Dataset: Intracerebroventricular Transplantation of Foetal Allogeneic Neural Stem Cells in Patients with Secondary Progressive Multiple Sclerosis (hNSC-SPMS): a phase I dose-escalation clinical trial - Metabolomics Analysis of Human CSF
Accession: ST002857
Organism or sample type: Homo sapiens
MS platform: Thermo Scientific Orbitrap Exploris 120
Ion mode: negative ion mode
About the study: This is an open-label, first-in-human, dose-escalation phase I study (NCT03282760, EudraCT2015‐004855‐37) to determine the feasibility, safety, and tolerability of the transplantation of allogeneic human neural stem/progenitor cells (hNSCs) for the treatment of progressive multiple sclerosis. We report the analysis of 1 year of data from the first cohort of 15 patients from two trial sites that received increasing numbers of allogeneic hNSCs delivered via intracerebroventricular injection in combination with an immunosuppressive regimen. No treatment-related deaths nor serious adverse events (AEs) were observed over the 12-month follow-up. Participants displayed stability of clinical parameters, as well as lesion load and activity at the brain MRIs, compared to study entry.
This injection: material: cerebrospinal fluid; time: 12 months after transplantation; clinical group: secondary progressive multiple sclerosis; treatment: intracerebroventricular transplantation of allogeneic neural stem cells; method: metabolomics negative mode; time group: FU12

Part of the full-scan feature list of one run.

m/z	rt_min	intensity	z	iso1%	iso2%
306.2014	2.09	7.0e5	-	-	-
520.3938	2.09	4.0e5	-	-	-
803.1968	2.09	3.6e5	-	-	-
534.4094	2.09	3.6e5	-	-	-
392.3094	2.09	2.8e5	-	-	-
417.3406	2.09	2.7e5	1	30	-
357.2283	2.09	2.5e5	-	-	-
367.1609	2.09	2.3e5	-	-	-
366.1634	2.09	2.2e5	-	-	-
744.1400	2.09	2.1e5	1	55	-
205.0870	2.09	2.0e5	-	-	-
673.0976	2.09	1.9e5	1	51	-
211.1272	2.09	1.8e5	-	-	-
669.1207	2.09	1.7e5	-	-	-
597.0989	2.09	1.5e5	-	-	-
307.2006	2.09	1.4e5	-	-	-
465.3074	2.09	1.3e5	-	-	-
716.1264	2.09	1.3e5	-	-	-
670.1211	2.09	1.3e5	-	-	-
156.9123	2.09	1.2e5	-	-	-
357.2467	2.09	1.2e5	-	-	-
874.4907	2.09	1.2e5	-	-	-
112.9880	2.09	1.1e5	-	-	-
671.1177	2.09	1.0e5	-	-	-
192.0667	2.09	1.0e5	-	-	-
68.9958	2.09	1.0e5	-	-	-
418.3255	2.09	9.7e4	-	-	-
127.8973	2.09	8.7e4	-	-	-
153.8686	2.09	8.6e4	-	-	-
819.4961	2.09	8.6e4	-	-	-
115.0037	2.09	7.4e4	-	-	-
85.0295	2.09	6.2e4	-	-	-
366.2225	2.10	9.3e5	-	-	-
367.2153	2.10	4.8e5	1	18	-
357.1226	2.10	4.6e5	-	-	-
383.1748	2.10	4.0e5	-	-	-
403.2885	2.10	3.5e5	-	-	-
136.8917	2.10	3.4e5	-	-	-
352.2017	2.10	3.3e5	-	-	-
449.2945	2.10	3.1e5	1	21	-
311.1173	2.10	2.3e5	-	-	-
454.2744	2.10	2.2e5	-	-	-
136.8632	2.10	2.1e5	-	-	-
446.1703	2.10	1.4e5	-	-	-
155.1078	2.10	1.2e5	-	-	-
158.9391	2.10	1.2e5	-	-	-
405.3042	2.10	1.2e5	-	-	-
179.0714	2.10	1.2e5	-	-	-
403.2523	2.10	1.0e5	-	-	-
112.0517	2.10	9.8e4	-	-	-
160.0377	2.10	9.0e4	-	-	-
421.2626	2.10	7.9e4	-	-	-
146.0347	2.10	6.0e4	-	-	-
335.1173	2.10	6.0e5	-	-	-
366.1677	2.10	2.7e5	-	-	-
193.0870	2.10	2.0e5	-	-	-
125.9004	2.10	1.8e5	-	-	-
216.8538	2.10	1.8e5	-	-	-
473.3853	2.10	1.4e5	-	-	-
405.2677	2.10	1.2e5	-	-	-
509.2613	2.10	7.7e4	-	-	-
157.1234	2.10	5.3e5	-	-	-
357.0138	2.11	1.2e6	-	-	-
301.0058	2.11	8.5e5	-	-	-
277.0333	2.11	6.2e5	-	-	-
92.0217	2.11	1.3e6	-	-	-
747.5659	2.11	1.2e6	-	-	-
379.2161	2.11	1.1e6	-	-	-
830.5918	2.11	8.8e5	1	81	-
778.5603	2.11	8.0e5	-	-	-
317.0723	2.11	7.7e5	-	-	-
283.2643	2.11	7.1e5	-	-	-
150.0093	2.11	4.9e5	-	-	-
321.0629	2.12	1.1e6	-	-	-
89.0244	2.12	7.8e5	-	-	-
316.0572	2.12	7.4e5	-	-	-
762.5849	2.12	7.2e5	-	-	-
375.0789	2.12	6.6e5	-	-	-
383.1566	2.12	5.2e5	-	-	-
151.0065	2.12	3.8e5	-	-	-
371.0657	2.13	1.1e6	-	-	-
301.0777	2.13	1.0e6	-	-	-
221.1214	2.13	1.0e6	1	15	-
167.0201	2.13	8.2e5	-	-	-
374.0444	2.13	6.1e5	-	-	-
819.5952	2.13	5.7e5	-	-	-
842.5914	2.13	4.5e5	1	52	-
263.0596	2.14	1.1e6	-	-	-
352.2017	2.14	5.5e5	-	-	-
803.1966	2.14	4.6e5	-	-	-
371.1381	2.14	4.2e5	-	-	-
805.5789	2.14	2.5e5	-	-	-
670.1213	2.14	2.1e5	-	-	-
171.1027	2.14	2.0e5	-	-	-
169.0659	2.14	2.0e5	-	-	-
211.1272	2.14	1.6e5	-	-	-
180.9568	2.14	1.5e5	-	-	-
855.5946	2.14	1.4e5	-	-	-
377.0037	2.14	1.3e6	-	-	-
117.9287	2.14	8.1e5	-	-	-
503.0306	2.14	6.2e5	-	-	-
195.1389	2.14	4.6e5	-	-	-
377.2983	2.14	4.3e5	-	-	-
335.1174	2.14	3.2e5	-	-	-
593.1223	2.14	2.5e5	-	-	-
465.0746	2.14	1.9e5	-	-	-
421.2627	2.14	1.4e5	-	-	-
134.0472	2.14	1.2e5	-	-	-
359.2623	2.14	1.2e5	-	-	-
445.2805	2.14	1.1e5	-	-	-
763.5879	2.14	1.0e5	-	-	-
449.0434	2.14	1.0e6	-	-	-
377.2904	2.14	7.0e5	-	-	-
513.0592	2.14	5.1e5	-	-	-
203.1077	2.14	3.7e5	-	-	-
405.3042	2.14	2.2e5	-	-	-
433.0119	2.14	1.9e5	-	-	-
379.0007	2.14	1.7e5	-	-	-
255.1967	2.14	1.2e5	-	-	-
119.0350	2.14	1.1e5	-	-	-
112.0517	2.14	9.4e4	-	-	-
421.0301	2.15	3.1e5	-	-	-
313.2022	2.15	2.8e5	-	-	-
426.3590	2.15	1.5e5	-	-	-
68.9958	2.15	1.4e5	-	-	-
579.3572	2.15	1.1e5	-	-	-
673.0972	2.15	8.2e5	1	35	-
793.5793	2.15	4.0e5	-	-	-
685.1515	2.15	3.7e5	-	-	-
465.3072	2.15	2.5e5	-	-	-
854.5911	2.15	2.5e5	-	-	-
302.0224	2.15	2.5e5	-	-	-
357.0503	2.15	2.3e5	-	-	-
788.5446	2.15	2.0e5	-	-	-
748.5690	2.15	1.9e5	-	-	-
599.0972	2.15	1.4e5	-	-	-
444.1418	2.15	9.8e4	-	-	-
169.1234	2.16	1.0e6	-	-	-
367.1609	2.16	3.2e5	-	-	-
467.2323	2.16	2.7e5	-	-	-
797.1259	2.16	1.4e5	-	-	-
160.0378	2.16	1.3e5	-	-	-
867.5955	2.16	9.3e4	-	-	-
303.0745	2.16	1.2e6	-	-	-
275.0364	2.16	6.9e5	-	-	-
461.1161	2.16	6.2e5	-	-	-
449.0977	2.16	5.7e5	-	-	-
195.0151	2.16	5.7e5	-	-	-
826.5606	2.16	5.1e5	1	52	-
168.0197	2.16	4.3e5	-	-	-
267.1139	2.16	2.7e5	-	-	-
169.0170	2.16	2.2e5	-	-	-
495.2997	2.16	1.9e5	-	-	-
799.1247	2.16	1.6e5	-	-	-
593.3728	2.16	1.6e5	-	-	-
397.1903	2.17	9.2e5	-	-	-
207.1391	2.17	5.3e5	-	-	-
417.2678	2.17	2.9e5	-	-	-
357.2466	2.17	2.1e5	-	-	-
806.1951	2.17	1.8e5	-	-	-
147.9466	2.17	1.8e5	-	-	-
179.0562	2.17	1.6e5	-	-	-
219.1026	2.17	1.4e5	-	-	-
403.2520	2.17	1.4e5	-	-	-
668.1415	2.17	1.4e5	-	-	-
794.5825	2.17	1.4e5	-	-	-
155.8742	2.17	1.3e5	-	-	-
66.0098	2.17	1.2e5	-	-	-
253.0753	2.17	7.3e5	-	-	-
598.0990	2.17	3.5e5	-	-	-
533.3518	2.17	2.7e5	-	-	-
412.1711	2.17	2.2e5	-	-	-
391.2888	2.17	2.1e5	-	-	-
419.2834	2.17	2.1e5	-	-	-
687.1500	2.17	1.6e5	-	-	-
115.0401	2.17	1.6e5	-	-	-
354.2034	2.17	1.3e5	-	-	-
675.0952	2.17	1.3e5	-	-	-
487.4189	2.18	1.3e6	1	32	-
449.0433	2.18	1.3e6	1	30	-
136.8917	2.18	8.7e5	-	-	-
429.1800	2.18	6.9e5	1	25	-
383.1747	2.18	5.1e5	-	-	-
463.3282	2.18	4.8e5	1	32	-
377.0036	2.18	4.3e5	-	-	-
135.8948	2.18	4.2e5	-	-	-
443.1959	2.18	3.6e5	-	-	-
366.1635	2.18	3.5e5	-	-	-
446.1703	2.18	3.4e5	-	-	-
470.2606	2.18	2.8e5	-	-	-
421.1484	2.18	2.1e5	-	-	-
421.2629	2.18	2.0e5	-	-	-
136.8632	2.18	1.7e5	-	-	-
393.1046	2.18	1.6e5	-	-	-
521.3975	2.18	1.4e5	-	-	-
594.3761	2.18	9.3e4	-	-	-
444.2450	2.18	9.0e4	-	-	-
149.0095	2.18	9.9e5	-	-	-
375.0597	2.18	9.4e5	-	-	-
425.0531	2.18	8.4e5	1	24	62
